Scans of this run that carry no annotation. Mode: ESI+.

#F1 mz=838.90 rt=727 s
m/z: 158.96 | I: 8; m/z: 173.08 | I: 100; m/z: 174.08 | I: 9; m/z: 175.09 | I: 6; m/z: 175.12 | I: 8; m/z: 176.07 | I: 6; m/z: 176.14 | I: 8; m/z: 177.14 | I: 10
m/z: 179.11 | I: 5; m/z: 226.95 | I: 64; m/z: 362.93 | I: 24; m/z: 430.91 | I: 22; m/z: 460.95 | I: 5; m/z: 498.90 | I: 12; m/z: 504.83 | I: 5; m/z: 566.89 | I: 21
m/z: 634.88 | I: 9; m/z: 685.44 | I: 7; m/z: 702.86 | I: 15; m/z: 704.89 | I: 6; m/z: 770.86 | I: 10; m/z: 838.86 | I: 5

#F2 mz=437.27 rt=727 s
m/z: 135.00 | I: 4; m/z: 184.89 | I: 3; m/z: 226.95 | I: 4; m/z: 232.98 | I: 4; m/z: 252.87 | I: 3; m/z: 265.96 | I: 4; m/z: 371.16 | I: 4; m/z: 393.10 | I: 4
m/z: 398.19 | I: 4; m/z: 400.85 | I: 4; m/z: 434.29 | I: 3; m/z: 435.20 | I: 3; m/z: 435.24 | I: 3; m/z: 435.31 | I: 4; m/z: 437.23 | I: 100; m/z: 437.56 | I: 3

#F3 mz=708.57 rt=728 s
m/z: 439.20 | I: 30; m/z: 440.21 | I: 5; m/z: 495.27 | I: 100; m/z: 496.27 | I: 31; m/z: 497.27 | I: 7; m/z: 551.33 | I: 56; m/z: 552.33 | I: 17; m/z: 553.33 | I: 5
m/z: 607.39 | I: 17; m/z: 608.39 | I: 9; m/z: 663.45 | I: 96; m/z: 664.46 | I: 36; m/z: 665.46 | I: 11; m/z: 708.51 | I: 92

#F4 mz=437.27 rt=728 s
m/z: 186.09 | I: 5; m/z: 207.10 | I: 4; m/z: 250.04 | I: 3; m/z: 252.87 | I: 4; m/z: 265.96 | I: 4; m/z: 304.06 | I: 4; m/z: 324.36 | I: 4; m/z: 371.16 | I: 5
m/z: 372.18 | I: 4; m/z: 376.21 | I: 3; m/z: 403.21 | I: 4; m/z: 416.97 | I: 4; m/z: 434.30 | I: 4; m/z: 434.71 | I: 4; m/z: 435.20 | I: 8; m/z: 435.28 | I: 4
m/z: 437.23 | I: 100; m/z: 437.45 | I: 3; m/z: 437.51 | I: 5

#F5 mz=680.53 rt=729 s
m/z: 158.96 | I: 5; m/z: 199.12 | I: 5; m/z: 226.95 | I: 9; m/z: 327.08 | I: 5; m/z: 362.92 | I: 4; m/z: 379.91 | I: 5; m/z: 383.14 | I: 9; m/z: 439.20 | I: 24
m/z: 440.21 | I: 6; m/z: 495.27 | I: 100; m/z: 496.27 | I: 32; m/z: 497.27 | I: 9; m/z: 498.27 | I: 4; m/z: 551.33 | I: 34; m/z: 552.33 | I: 13; m/z: 607.39 | I: 9
m/z: 608.40 | I: 12; m/z: 609.39 | I: 8; m/z: 663.45 | I: 99; m/z: 664.46 | I: 49; m/z: 665.46 | I: 9; m/z: 678.44 | I: 7

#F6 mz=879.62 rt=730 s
m/z: 158.96 | I: 7; m/z: 213.14 | I: 4; m/z: 215.13 | I: 6; m/z: 217.10 | I: 100; m/z: 218.11 | I: 11; m/z: 226.95 | I: 13

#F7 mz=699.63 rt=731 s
m/z: 90.98 | I: 9; m/z: 133.08 | I: 9; m/z: 158.96 | I: 40; m/z: 194.99 | I: 9; m/z: 226.95 | I: 91; m/z: 271.91 | I: 10; m/z: 274.28 | I: 9; m/z: 289.92 | I: 9
m/z: 311.29 | I: 8; m/z: 312.29 | I: 9; m/z: 362.93 | I: 46; m/z: 363.49 | I: 9; m/z: 430.91 | I: 94; m/z: 431.92 | I: 10; m/z: 498.90 | I: 39; m/z: 526.28 | I: 9
m/z: 566.88 | I: 15; m/z: 666.45 | I: 9; m/z: 697.44 | I: 13; m/z: 699.31 | I: 9; m/z: 699.57 | I: 100; m/z: 699.73 | I: 10

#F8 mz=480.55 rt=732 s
m/z: 102.09 | I: 1; m/z: 172.17 | I: 1; m/z: 226.95 | I: 1; m/z: 228.23 | I: 4; m/z: 229.23 | I: 2; m/z: 240.28 | I: 1; m/z: 256.26 | I: 6; m/z: 257.26 | I: 2
m/z: 270.32 | I: 1; m/z: 284.30 | I: 3; m/z: 298.31 | I: 1; m/z: 326.34 | I: 1; m/z: 336.67 | I: 1; m/z: 367.59 | I: 1; m/z: 392.94 | I: 1; m/z: 441.30 | I: 3
m/z: 477.27 | I: 2; m/z: 478.23 | I: 2; m/z: 478.74 | I: 1; m/z: 480.21 | I: 1; m/z: 480.24 | I: 1; m/z: 480.51 | I: 100

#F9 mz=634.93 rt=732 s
m/z: 158.96 | I: 58; m/z: 201.08 | I: 7; m/z: 226.95 | I: 100; m/z: 265.12 | I: 8; m/z: 265.96 | I: 7; m/z: 294.94 | I: 7; m/z: 320.95 | I: 7; m/z: 362.93 | I: 43
m/z: 363.94 | I: 7; m/z: 364.94 | I: 7; m/z: 427.86 | I: 7; m/z: 430.91 | I: 67; m/z: 431.01 | I: 7; m/z: 431.92 | I: 8; m/z: 436.95 | I: 7; m/z: 498.90 | I: 10
m/z: 522.48 | I: 7; m/z: 569.32 | I: 9; m/z: 605.93 | I: 7; m/z: 608.84 | I: 9; m/z: 633.41 | I: 14; m/z: 634.97 | I: 7

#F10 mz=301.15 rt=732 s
m/z: 135.04 | I: 7; m/z: 165.01 | I: 8; m/z: 166.02 | I: 8; m/z: 244.75 | I: 7; m/z: 250.30 | I: 8; m/z: 258.28 | I: 9; m/z: 283.17 | I: 8; m/z: 299.09 | I: 8
m/z: 299.18 | I: 9; m/z: 299.22 | I: 7; m/z: 301.09 | I: 16; m/z: 301.13 | I: 100; m/z: 301.16 | I: 16

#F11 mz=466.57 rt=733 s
m/z: 155.14 | I: 9; m/z: 158.96 | I: 16; m/z: 172.12 | I: 12; m/z: 226.95 | I: 8; m/z: 227.35 | I: 9; m/z: 242.25 | I: 10; m/z: 258.89 | I: 9; m/z: 265.96 | I: 23
m/z: 266.97 | I: 11; m/z: 318.31 | I: 9; m/z: 323.14 | I: 9; m/z: 385.40 | I: 9; m/z: 399.13 | I: 9; m/z: 450.47 | I: 9; m/z: 463.28 | I: 22; m/z: 463.78 | I: 17
m/z: 464.29 | I: 15; m/z: 464.32 | I: 40; m/z: 464.36 | I: 12; m/z: 464.51 | I: 9; m/z: 466.53 | I: 100; m/z: 466.60 | I: 10

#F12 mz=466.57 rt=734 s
m/z: 129.99 | I: 7; m/z: 214.25 | I: 10; m/z: 226.95 | I: 13; m/z: 242.25 | I: 15; m/z: 256.26 | I: 8; m/z: 264.92 | I: 8; m/z: 265.96 | I: 26; m/z: 270.28 | I: 7
m/z: 271.15 | I: 8; m/z: 282.31 | I: 8; m/z: 283.09 | I: 7; m/z: 406.20 | I: 8; m/z: 450.47 | I: 13; m/z: 451.81 | I: 8; m/z: 463.28 | I: 24; m/z: 463.38 | I: 7
m/z: 463.78 | I: 26; m/z: 464.28 | I: 16; m/z: 464.31 | I: 16; m/z: 464.52 | I: 18; m/z: 466.32 | I: 7; m/z: 466.53 | I: 100

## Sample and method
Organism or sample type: Cyanobacteria
Mass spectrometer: maXis
Preparation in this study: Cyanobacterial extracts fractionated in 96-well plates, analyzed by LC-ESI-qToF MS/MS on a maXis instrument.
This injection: method: LC-ESI-qToF MS/MS, maXis
Title: Cyanobacteria
